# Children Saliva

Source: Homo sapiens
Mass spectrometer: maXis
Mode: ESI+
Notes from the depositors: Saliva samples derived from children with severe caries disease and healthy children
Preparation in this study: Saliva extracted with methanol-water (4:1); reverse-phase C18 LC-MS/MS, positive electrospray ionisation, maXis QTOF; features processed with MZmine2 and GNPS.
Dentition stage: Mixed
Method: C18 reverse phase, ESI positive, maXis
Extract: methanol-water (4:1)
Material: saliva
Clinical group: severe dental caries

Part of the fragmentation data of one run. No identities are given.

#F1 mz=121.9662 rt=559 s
103.9578 / 21
121.9673 / 100

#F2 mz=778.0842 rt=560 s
195.0010 / 14
225.9249 / 11
228.9950 / 16
239.0076 / 27
243.9422 / 18
254.1580 / 11
254.9954 / 32
259.0014 / 13
281.1035 / 10
324.0993 / 10
325.0681 / 12
339.0879 / 23
355.0020 / 17
371.2512 / 11
424.1915 / 12
509.3014 / 11
510.2910 / 15
511.2840 / 10
512.3142 / 12
520.5118 / 12
541.9695 / 11
677.4643 / 16
693.9938 / 100
694.9883 / 13
736.0369 / 41
737.0460 / 16
744.5379 / 11
778.0787 / 35

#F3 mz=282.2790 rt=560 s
127.1065 / 65
193.0607 / 52
240.2697 / 100
241.1014 / 24
266.2619 / 46

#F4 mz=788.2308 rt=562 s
83.1014 / 5
179.0000 / 14
179.9969 / 13
180.9805 / 5
194.9932 / 13
213.0069 / 7
214.9979 / 6
256.9807 / 6
281.1011 / 5
341.0196 / 6
371.1201 / 5
425.2021 / 6
449.2890 / 6
450.3055 / 7
509.2961 / 6
533.3835 / 25
534.3859 / 17
535.3930 / 16
556.4087 / 5
703.5739 / 5
767.6611 / 7
769.6179 / 6
784.6710 / 10
785.5493 / 6
785.5823 / 6
785.6449 / 13
786.6565 / 11
788.2337 / 100

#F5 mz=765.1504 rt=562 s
179.0016 / 6
223.0641 / 7
224.0651 / 6
240.0057 / 8
266.9973 / 9
281.0505 / 12
283.0418 / 6
299.0601 / 8
301.0594 / 6
343.0152 / 7
355.0716 / 8
356.0738 / 12
357.0695 / 9
358.0645 / 9
371.1003 / 7
372.0990 / 12
373.0968 / 14
433.2964 / 21
601.4888 / 29
602.4879 / 18
603.4908 / 14
604.4934 / 6
677.4892 / 6
745.5872 / 6
761.1962 / 7
762.1966 / 16
763.1985 / 25
765.1578 / 100

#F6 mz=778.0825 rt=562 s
109.1022 / 35
175.1530 / 17
195.1004 / 16
215.1053 / 18
222.0901 / 20
239.0003 / 27
240.0073 / 31
254.9978 / 22
255.9933 / 23
262.1361 / 17
299.0626 / 17
317.9431 / 71
341.1121 / 16
372.0938 / 24
393.3510 / 20
425.2040 / 46
427.2006 / 17
482.2731 / 20
509.2941 / 19
520.5118 / 24
575.3105 / 18
675.4648 / 31
693.9902 / 100
736.0307 / 38
774.7316 / 26
775.1986 / 24
776.2094 / 18
778.0905 / 56

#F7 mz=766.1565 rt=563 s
179.0022 / 12
197.0070 / 8
223.0647 / 7
225.0674 / 7
239.0054 / 8
268.9971 / 10
284.0537 / 8
299.0670 / 10
356.0695 / 22
357.0612 / 12
358.0711 / 7
371.1024 / 11
372.1023 / 8
373.1058 / 20
374.0970 / 9
433.2925 / 22
434.3008 / 9
601.4775 / 47
602.4836 / 21
603.4839 / 18
604.4865 / 7
745.5797 / 17
746.5776 / 11
747.5782 / 11
762.1996 / 10
763.2004 / 33
764.1962 / 9
766.1573 / 100

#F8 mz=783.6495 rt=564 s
179.0001 / 100
180.9814 / 31
194.9959 / 61
195.9993 / 15
197.0149 / 36
198.0129 / 24
210.9933 / 14
213.0079 / 33
215.9833 / 17
229.0077 / 14
230.9745 / 14
231.0158 / 13
237.0152 / 22
241.0028 / 13
252.0349 / 14
281.1054 / 16
449.2932 / 26
533.3836 / 31
534.3890 / 21
535.4119 / 14
663.4636 / 15
767.6197 / 28
767.6674 / 32
769.6219 / 20
780.8283 / 16
781.1234 / 23
781.8244 / 24
783.6497 / 50

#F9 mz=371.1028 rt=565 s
75.0478 / 9
250.9683 / 19
265.0247 / 8
266.9988 / 56
267.9959 / 6
268.9743 / 30
270.9807 / 9
281.0491 / 11
282.0523 / 7
285.0049 / 45
287.0173 / 8
299.0634 / 4
341.0168 / 8
355.0665 / 100
355.4027 / 2
356.0686 / 22
357.0421 / 5
357.0703 / 14
369.2978 / 10
369.4292 / 14

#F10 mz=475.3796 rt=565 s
99.1215 / 20
102.9840 / 11
104.9831 / 9
111.1163 / 13
113.1287 / 11
120.9959 / 100
122.9890 / 16
139.0055 / 20
139.1131 / 12
161.1291 / 8
167.1748 / 12
169.1917 / 13
184.1412 / 6
202.1581 / 15
289.1833 / 24
290.1703 / 9
290.1882 / 13
308.1926 / 8
399.3983 / 6
426.4135 / 6
473.3309 / 7
473.4369 / 4
475.3810 / 13

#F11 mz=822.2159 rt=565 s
129.1136 / 9
223.0613 / 14
225.0458 / 13
250.9693 / 9
266.9979 / 16
281.0531 / 13
282.0483 / 11
285.0112 / 24
286.0184 / 9
299.0648 / 27
341.0099 / 17
355.0733 / 55
356.0670 / 20
357.0790 / 8
359.0291 / 18
371.1031 / 100
372.1098 / 18
373.1006 / 17
374.0836 / 8
385.3861 / 7
385.9504 / 7
429.0946 / 23
431.0659 / 14
445.0757 / 7
445.1186 / 21
711.1077 / 8
803.5776 / 21
822.2255 / 21

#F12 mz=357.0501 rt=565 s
251.9636 / 90
268.9792 / 100
283.1534 / 56
324.9911 / 58
325.0135 / 73
325.9967 / 85
341.0149 / 60
341.2304 / 60
342.0095 / 45
343.0177 / 53
355.0715 / 50
355.1493 / 76
355.2723 / 57

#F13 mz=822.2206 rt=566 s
207.0370 / 12
209.0137 / 13
225.0434 / 28
239.0928 / 14
266.9948 / 23
281.0522 / 40
283.0538 / 17
285.0205 / 13
297.0761 / 16
299.0699 / 16
300.0581 / 24
326.9688 / 12
355.0660 / 88
356.0638 / 37
357.0657 / 21
371.1000 / 100
372.1023 / 49
373.1075 / 21
400.9827 / 22
401.9830 / 14
415.0355 / 26
445.1162 / 20
446.1161 / 17
505.0865 / 13
506.0817 / 19
803.5858 / 29
804.5775 / 22
822.2228 / 57

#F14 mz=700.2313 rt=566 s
97.1032 / 26
164.1506 / 21
178.9976 / 29
203.1187 / 24
213.0125 / 27
239.0014 / 49
240.0030 / 21
254.2452 / 24
266.0249 / 26
268.9847 / 22
270.9900 / 22
281.0465 / 34
300.0614 / 27
312.9774 / 17
323.1018 / 23
339.0981 / 27
342.0248 / 24
371.0985 / 100
399.1723 / 21
529.2462 / 21
581.9547 / 26
592.3683 / 21
645.3489 / 19
645.3736 / 20
678.4866 / 23
679.4887 / 29
683.5709 / 19
697.4576 / 19

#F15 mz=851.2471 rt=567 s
125.0735 / 5
173.1032 / 5
227.9278 / 5
245.9352 / 5
253.1410 / 5
281.0485 / 6
299.0565 / 4
299.9351 / 8
313.9884 / 5
342.9415 / 6
357.9661 / 5
371.0977 / 6
420.0955 / 5
543.9831 / 4
565.3155 / 4
566.1317 / 5
675.9853 / 12
693.9960 / 5
753.6937 / 5
757.0698 / 4
774.5980 / 7
808.0011 / 100
809.0041 / 19
809.9963 / 7
832.5865 / 8
848.1841 / 5
849.5622 / 5
851.2398 / 22

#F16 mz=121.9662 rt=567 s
103.9524 / 5
121.9669 / 100

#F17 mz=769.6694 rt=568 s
164.9881 / 12
179.0046 / 15
180.0052 / 16
180.9505 / 6
183.0022 / 6
194.9955 / 9
213.0029 / 9
214.9892 / 8
226.9964 / 7
233.2260 / 9
238.9680 / 7
240.0082 / 9
255.9939 / 7
270.9874 / 7
294.0452 / 7
323.1086 / 6
342.1007 / 9
423.1927 / 11
433.3198 / 8
436.2956 / 8
654.4990 / 7
671.4634 / 7
766.1513 / 7
766.8207 / 6
767.1587 / 13
767.6823 / 8
767.8100 / 11
769.6718 / 100

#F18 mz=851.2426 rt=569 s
101.0742 / 5
218.9638 / 4
227.9336 / 5
239.0132 / 6
328.9565 / 4
355.0732 / 6
365.2043 / 4
371.0917 / 4
452.9628 / 4
460.9512 / 4
523.9503 / 4
551.5070 / 4
563.4540 / 5
591.5107 / 9
592.5029 / 5
675.9666 / 7
675.9999 / 8
676.9940 / 4
696.9911 / 6
727.1437 / 4
799.6246 / 4
808.0000 / 100
808.9878 / 10
809.0443 / 6
830.7005 / 4
847.7368 / 5
849.2393 / 4
851.2523 / 32

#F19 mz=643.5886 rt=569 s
98.9855 / 29
121.0082 / 34
153.0060 / 28
155.0192 / 23
171.0099 / 23
198.9813 / 19
285.0013 / 25
391.3040 / 49
392.2995 / 20
393.3041 / 28
461.0527 / 6
462.9987 / 9
471.3177 / 28
472.4312 / 19
479.3450 / 17
516.4625 / 13
569.5551 / 19
583.4224 / 34
601.4827 / 58
602.4819 / 28
602.6003 / 9
625.5490 / 26
626.2511 / 18
641.5122 / 21
641.5471 / 21
643.5866 / 100

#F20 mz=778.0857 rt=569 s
98.1013 / 15
178.0166 / 21
179.1445 / 19
239.0076 / 16
239.0415 / 15
241.0067 / 30
245.9325 / 15
252.9395 / 17
264.2694 / 18
266.9797 / 15
323.1003 / 19
341.0669 / 17
369.9264 / 15
407.1826 / 15
425.1995 / 38
444.2187 / 22
509.3489 / 22
511.2844 / 18
561.9866 / 22
562.0243 / 15
618.4872 / 24
676.4647 / 16
682.6388 / 15
693.9880 / 100
694.9907 / 33
775.5452 / 16
776.5428 / 15
778.0957 / 51

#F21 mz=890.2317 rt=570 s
221.0920 / 15
239.1034 / 19
265.0307 / 22
267.0057 / 24
281.0507 / 39
295.1031 / 21
299.0613 / 21
300.0668 / 22
325.3197 / 14
326.9832 / 11
341.0226 / 25
344.0189 / 13
355.0711 / 68
356.0702 / 23
357.0678 / 29
359.0315 / 36
361.0211 / 17
374.0930 / 14
399.4078 / 12
424.0001 / 12
428.9938 / 12
429.0852 / 100
430.0920 / 50
431.0815 / 12
461.9633 / 16
503.1007 / 17
591.3679 / 11
888.5076 / 13

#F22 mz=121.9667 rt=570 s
102.9657 / 6
103.9557 / 38
103.9774 / 7
121.9671 / 100

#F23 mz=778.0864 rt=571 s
161.1414 / 28
197.0045 / 33
238.9669 / 25
252.9891 / 23
258.0089 / 44
264.2662 / 30
270.9918 / 23
372.1019 / 35
387.1171 / 25
423.1763 / 46
429.9491 / 33
441.1354 / 24
509.3040 / 40
510.2875 / 23
541.9716 / 33
580.5364 / 23
667.3820 / 31
675.4572 / 34
679.4979 / 26
693.9836 / 100
694.1002 / 36
694.9347 / 23
725.5287 / 31
736.0399 / 43
739.7640 / 25
740.4555 / 26
774.6166 / 41
775.7173 / 33

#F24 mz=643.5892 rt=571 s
121.0084 / 17
123.1161 / 19
137.0117 / 29
155.0259 / 19
171.0114 / 17
178.9960 / 12
181.1183 / 17
184.1605 / 11
195.0076 / 19
239.9683 / 12
265.2013 / 14
299.0764 / 9
365.3175 / 9
367.1894 / 11
367.9646 / 11
390.8775 / 9
391.2911 / 17
415.3262 / 16
446.4160 / 13
474.4582 / 10
483.2938 / 14
601.4931 / 14
602.4805 / 22
640.5535 / 13
640.6624 / 12
640.9684 / 9
641.4625 / 28
643.5825 / 100

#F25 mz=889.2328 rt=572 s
207.0323 / 16
221.0821 / 21
227.0212 / 15
239.0969 / 17
251.9785 / 17
263.2280 / 15
266.9973 / 39
268.9846 / 22
281.0481 / 33
297.0641 / 19
299.0619 / 46
300.0599 / 41
341.0223 / 32
342.0275 / 18
355.0699 / 100
356.0755 / 41
359.0197 / 37
361.0269 / 14
429.0954 / 61
429.1647 / 16
430.0913 / 21
431.0809 / 17
432.0818 / 26
433.2948 / 18
578.3777 / 20
601.5453 / 15
886.6343 / 18
887.2020 / 15

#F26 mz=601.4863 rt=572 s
123.0779 / 11
151.1463 / 8
164.9831 / 7
178.9989 / 32
179.9982 / 16
180.9811 / 17
181.9815 / 8
194.9956 / 12
197.0106 / 7
198.0168 / 16
198.9919 / 6
210.9971 / 7
213.0134 / 7
213.0231 / 8
214.9830 / 6
222.0000 / 6
229.0032 / 9
262.0776 / 9
263.0981 / 12
265.0968 / 9
267.0828 / 13
270.0980 / 11
281.1078 / 25
285.0894 / 19
339.1895 / 11
417.2674 / 8
557.4301 / 7
601.4863 / 100

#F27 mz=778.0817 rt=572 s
101.0672 / 14
207.0302 / 16
211.0020 / 16
212.9884 / 15
239.0063 / 15
239.0610 / 14
240.0063 / 17
254.9811 / 15
255.0094 / 21
271.0028 / 17
285.1736 / 13
323.0955 / 17
356.0286 / 12
369.0915 / 31
371.1053 / 14
434.3156 / 14
443.1059 / 15
444.0990 / 19
493.2510 / 12
679.6320 / 12
693.9248 / 13
693.9911 / 100
694.9871 / 40
732.0482 / 13
736.0409 / 32
758.1732 / 15
774.5259 / 13
778.0707 / 56

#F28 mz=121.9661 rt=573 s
103.9569 / 10
104.6557 / 2
121.9658 / 100

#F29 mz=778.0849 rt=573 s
115.0832 / 19
153.0011 / 20
167.0370 / 34
227.1300 / 23
239.0013 / 45
263.2322 / 28
265.2697 / 23
271.9966 / 27
272.9849 / 25
277.0120 / 21
301.0959 / 25
356.0856 / 35
361.1617 / 21
462.2253 / 24
509.3068 / 40
511.3158 / 28
562.9681 / 21
581.9721 / 28
591.3488 / 22
659.4669 / 37
677.4970 / 20
679.4863 / 20
693.9913 / 100
694.9987 / 53
759.5604 / 36
774.6497 / 23
775.6890 / 20
778.0837 / 35

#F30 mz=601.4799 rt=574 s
179.0010 / 45
205.1877 / 16
211.9847 / 12
214.0061 / 8
215.9870 / 16
281.0869 / 13
283.0869 / 11
435.2799 / 6
436.2946 / 11
520.3908 / 7
528.4609 / 4
542.4879 / 6
586.4523 / 11
598.4569 / 9
601.4807 / 100

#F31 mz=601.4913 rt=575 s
164.9877 / 13
179.0056 / 13
179.9966 / 21
180.9843 / 24
182.1562 / 2
194.9904 / 28
197.0082 / 13
198.9955 / 11
213.0055 / 36
222.0078 / 16
228.9904 / 11
414.8118 / 5
533.4014 / 12
563.3725 / 11
601.4846 / 100

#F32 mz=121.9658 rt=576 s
82.9401 / 6
121.9659 / 100

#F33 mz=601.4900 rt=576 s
165.9772 / 4
179.0007 / 41
179.9938 / 20
194.9948 / 24
197.0081 / 13
229.0000 / 29
249.0665 / 8
267.0774 / 14
281.1051 / 20
290.2825 / 11
418.2738 / 12
436.2969 / 13
440.1008 / 12
599.1848 / 7
601.4876 / 100

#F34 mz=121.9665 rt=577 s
121.9661 / 100

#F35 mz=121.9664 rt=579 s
104.9516 / 7
121.9664 / 100

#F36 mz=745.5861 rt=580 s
101.0729 / 12
224.9887 / 47
225.9873 / 20
238.9683 / 17
239.0107 / 39
241.9913 / 13
242.9870 / 13
254.9998 / 19
267.0160 / 10
268.9758 / 9
270.9914 / 14
280.0282 / 9
309.0766 / 18
323.0990 / 25
326.0762 / 11
326.0959 / 9
327.0925 / 19
339.0967 / 11
341.1078 / 20
409.1800 / 21
411.1833 / 10
426.2003 / 15
435.1950 / 19
510.2914 / 9
577.3745 / 11
591.3945 / 11
601.5784 / 12
745.5838 / 100

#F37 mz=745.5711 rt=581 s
101.0691 / 34
224.9876 / 100
238.9480 / 43
239.0022 / 67
239.0242 / 42
239.0446 / 41
240.0073 / 37
240.9948 / 74
252.9957 / 32
255.0020 / 36
256.9695 / 33
285.0446 / 41
290.0234 / 41
309.0833 / 55
325.0795 / 88
327.0912 / 40
329.0989 / 39
341.0695 / 40
393.1514 / 32
409.1645 / 41
412.1871 / 42
478.2792 / 37
493.2672 / 50
509.3051 / 46
561.3552 / 32
580.3768 / 32
646.4802 / 38
677.4917 / 63

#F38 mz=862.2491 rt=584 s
357.0583 / 34
419.3180 / 28
430.0897 / 17
431.2853 / 29
448.1124 / 22
510.2508 / 17
567.2789 / 13
607.3766 / 14
677.4669 / 23
677.6390 / 4
843.7137 / 13
859.6506 / 17
860.1384 / 28
862.2511 / 100

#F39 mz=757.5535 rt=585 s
95.0836 / 18
222.9720 / 19
238.9704 / 25
239.0058 / 100
240.9316 / 16
252.9868 / 50
253.9759 / 35
254.9975 / 34
257.0024 / 18
270.9933 / 56
273.0306 / 21
324.2293 / 19
339.0884 / 57
341.0666 / 42
343.1087 / 29
382.0896 / 20
408.1866 / 17
423.1883 / 19
425.2106 / 26
426.2020 / 27
449.2981 / 21
491.2885 / 54
509.2939 / 63
510.2941 / 16
671.4420 / 20
677.5076 / 23
678.4727 / 30
701.4914 / 16

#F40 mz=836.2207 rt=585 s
95.0825 / 35
111.0760 / 28
133.0913 / 32
239.0089 / 27
247.0073 / 26
250.9683 / 24
267.0211 / 44
281.0479 / 48
285.0069 / 40
299.0594 / 49
300.0579 / 29
301.0482 / 24
355.0719 / 100
356.0632 / 36
357.0632 / 24
359.0301 / 27
371.0988 / 59
415.0328 / 32
429.0799 / 24
445.1858 / 54
445.2238 / 29
505.3383 / 34
602.4991 / 39
644.5005 / 30
803.5756 / 36
833.7061 / 34
834.2189 / 53
836.2147 / 61

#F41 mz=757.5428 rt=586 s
192.9793 / 15
239.0063 / 38
240.0012 / 26
252.9837 / 14
254.9983 / 49
257.0174 / 35
270.9937 / 20
323.0998 / 19
325.0715 / 12
327.0478 / 18
339.0997 / 17
341.1060 / 11
356.0961 / 22
491.2941 / 12
492.2817 / 15
509.2991 / 100
510.2973 / 23
523.2673 / 14
533.3339 / 12
597.7778 / 13
659.4523 / 14
660.4733 / 12
677.4703 / 60
678.4958 / 21
679.4906 / 14
740.6553 / 18
741.5250 / 15
757.5385 / 88

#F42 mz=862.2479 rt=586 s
123.0798 / 28
225.0384 / 12
322.0736 / 15
323.0894 / 14
355.0620 / 8
372.0953 / 7
393.1588 / 8
447.0861 / 17
651.4377 / 14
841.6301 / 9
857.3708 / 8
859.6136 / 9
859.8839 / 7
860.7463 / 12
862.2427 / 100

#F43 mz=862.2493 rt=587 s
145.1205 / 13
167.0595 / 5
253.9856 / 10
254.9649 / 8
297.0793 / 10
299.0507 / 13
322.0728 / 11
344.3085 / 5
355.0673 / 11
357.0750 / 6
371.0998 / 10
373.1009 / 14
673.4245 / 7
676.1714 / 10
691.4952 / 4
770.6102 / 15
859.6307 / 12
862.2509 / 100

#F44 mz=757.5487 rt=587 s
220.9550 / 21
236.9877 / 21
239.0085 / 58
239.1691 / 42
239.9656 / 31
240.0018 / 22
241.0007 / 30
252.9881 / 34
253.9796 / 24
254.9958 / 100
255.9682 / 26
255.9963 / 35
268.9863 / 27
270.9872 / 84
272.9657 / 22
326.0873 / 27
425.1980 / 54
447.2673 / 27
495.2642 / 21
509.2983 / 33
510.3096 / 29
550.3333 / 22
578.3615 / 25
594.3829 / 25
609.4543 / 33
716.4885 / 24
738.4204 / 23
741.5076 / 23

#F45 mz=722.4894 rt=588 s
289.1926 / 4
327.0793 / 14
328.0783 / 4
383.1311 / 18
384.1406 / 4
439.2040 / 32
440.1929 / 4
440.2342 / 4
441.2083 / 6
487.3135 / 3
495.2595 / 61
495.3441 / 6
496.2660 / 12
551.3269 / 46
552.3283 / 24
553.3470 / 4
592.3416 / 3
600.2604 / 3
607.3831 / 40
608.3879 / 19
609.4040 / 4
663.4510 / 100
663.5224 / 9
664.4571 / 34
665.4645 / 12
682.4513 / 2
685.4220 / 14
719.4637 / 4

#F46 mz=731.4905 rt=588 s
147.1242 / 18
381.0463 / 5
382.9750 / 3
383.1315 / 6
439.2044 / 12
495.2603 / 20
496.3040 / 25
551.3163 / 12
607.4285 / 13
607.5762 / 15
663.4498 / 22
663.4965 / 18
665.4476 / 16
686.4464 / 20
687.4418 / 22
688.4465 / 31
727.9869 / 11
729.6178 / 6
729.6709 / 9
731.4893 / 100

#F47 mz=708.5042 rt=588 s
307.1048 / 11
327.0739 / 15
383.1398 / 18
439.1992 / 27
440.1976 / 8
441.2027 / 6
495.2563 / 17
496.2643 / 11
497.2614 / 7
497.2941 / 7
551.3260 / 29
552.3338 / 18
556.5028 / 2
607.0027 / 4
607.3881 / 58
608.3757 / 12
608.4139 / 8
609.4606 / 9
614.5674 / 2
663.4523 / 100
664.4473 / 27
665.4749 / 6
698.9969 / 2

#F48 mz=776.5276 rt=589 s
111.0927 / 24
113.0686 / 71
113.1145 / 11
114.0901 / 57
115.0932 / 11
116.1269 / 9
267.0011 / 7
299.0495 / 9
327.0808 / 28
383.1455 / 17
384.1457 / 9
439.1982 / 10
441.1855 / 8
495.2619 / 62
496.2624 / 34
551.3195 / 21
552.3333 / 25
554.3240 / 9
607.3827 / 28
607.4659 / 8
608.3823 / 7
608.4387 / 8
663.4473 / 100
664.4594 / 25
665.4552 / 11
737.0486 / 9
774.5384 / 10
776.5189 / 12

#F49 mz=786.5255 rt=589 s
122.0984 / 9
123.0910 / 28
124.0868 / 100
125.0818 / 8
190.1220 / 3
195.0019 / 10
228.9933 / 3
383.1277 / 5
383.1560 / 7
387.1607 / 2
439.2485 / 8
440.2203 / 6
494.9481 / 5
495.2667 / 12
496.2541 / 11
496.2824 / 7
497.9078 / 6
503.3703 / 6
535.3766 / 4
551.3143 / 11
607.3942 / 5
608.3906 / 7
663.4688 / 24
664.4477 / 17
702.5137 / 4
784.6457 / 4
786.5241 / 6

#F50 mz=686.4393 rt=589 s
645.7203 / 4
683.5599 / 4
686.4349 / 100

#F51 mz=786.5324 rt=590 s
122.0924 / 13
123.0937 / 21
124.0843 / 100
125.0855 / 42
126.0726 / 8
126.0900 / 5
128.1436 / 9
178.9642 / 6
281.1016 / 5
327.0762 / 8
355.2802 / 5
383.1363 / 5
439.1972 / 12
480.2009 / 5
495.2564 / 15
496.2558 / 8
496.2987 / 8
551.3249 / 33
552.3344 / 5
607.3746 / 11
607.4039 / 9
608.3830 / 10
663.4471 / 62
664.2483 / 6
664.4503 / 19
665.4613 / 11
783.7923 / 7
786.5301 / 19
